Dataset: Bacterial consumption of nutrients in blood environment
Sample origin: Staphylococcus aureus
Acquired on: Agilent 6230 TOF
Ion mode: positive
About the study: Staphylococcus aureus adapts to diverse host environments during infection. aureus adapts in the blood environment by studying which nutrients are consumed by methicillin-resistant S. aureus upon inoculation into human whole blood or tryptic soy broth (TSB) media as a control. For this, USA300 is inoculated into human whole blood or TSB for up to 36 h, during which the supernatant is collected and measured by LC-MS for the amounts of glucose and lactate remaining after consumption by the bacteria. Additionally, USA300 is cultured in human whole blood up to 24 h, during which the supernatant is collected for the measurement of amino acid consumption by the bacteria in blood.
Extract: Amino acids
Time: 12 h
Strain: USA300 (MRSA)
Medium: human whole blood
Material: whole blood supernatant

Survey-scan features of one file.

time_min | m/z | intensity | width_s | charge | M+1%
17.00 | 203.063 | 1.8e4 | 38 | - | -
17.02 | 200.006 | 1.8e4 | 247 | - | -
17.02 | 68.995 | 1.1e4 | 345 | - | -
17.02 | 273.082 | 9.5e3 | 10 | - | -
17.02 | 252.125 | 9.2e3 | 40 | - | -
17.04 | 182.102 | 2.3e4 | 16 | - | -
17.05 | 216.077 | 7.7e3 | 7 | - | -
17.05 | 293.042 | 6.6e3 | 8 | - | -
17.05 | 352.961 | 6.5e3 | 10 | - | -
17.07 | 241.092 | 3.5e4 | 21 | - | -
17.09 | 249.094 | 1.1e4 | 14 | - | -
17.09 | 276.084 | 9.6e3 | 25 | - | -
17.09 | 302.975 | 7.4e3 | 6 | - | -
17.09 | 276.993 | 7.2e3 | 18 | - | -
17.10 | 179.540 | 9.2e3 | 82 | - | -
17.12 | 213.108 | 1.5e4 | 26 | - | -
17.14 | 221.116 | 2.4e4 | 50 | - | -
17.17 | 215.110 | 1.8e4 | 48 | - | -
17.17 | 223.100 | 1.7e4 | 8 | - | -
17.17 | 76.039 | 1.6e4 | 30 | - | -
17.19 | 270.114 | 1.2e4 | 9 | - | -
17.19 | 272.101 | 8.4e3 | 8 | - | -
17.19 | 254.114 | 7.5e3 | 11 | - | -
17.19 | 293.042 | 6.7e3 | 7 | - | -
17.20 | 172.087 | 9.8e3 | 51 | - | -
17.20 | 316.977 | 7.5e3 | 51 | - | -
17.22 | 352.956 | 7.2e3 | 44 | - | -
17.22 | 219.137 | 6.6e3 | 7 | - | -
17.24 | 221.067 | 1.0e4 | 9 | - | -
17.24 | 142.070 | 9.1e3 | 15 | - | -
17.24 | 520.342 | 7.1e3 | 80 | - | -
17.24 | 189.063 | 7.0e3 | 30 | - | -
17.24 | 345.015 | 6.8e3 | 50 | - | -
17.25 | 175.026 | 1.0e4 | 6 | - | -
17.25 | 199.083 | 9.4e3 | 12 | - | -
17.27 | 219.056 | 9.1e3 | 79 | - | -
17.27 | 315.024 | 8.5e3 | 9 | - | -
17.27 | 236.115 | 8.1e3 | 18 | - | -
17.29 | 233.069 | 1.5e4 | 14 | - | -
17.29 | 178.122 | 8.6e3 | 42 | - | -
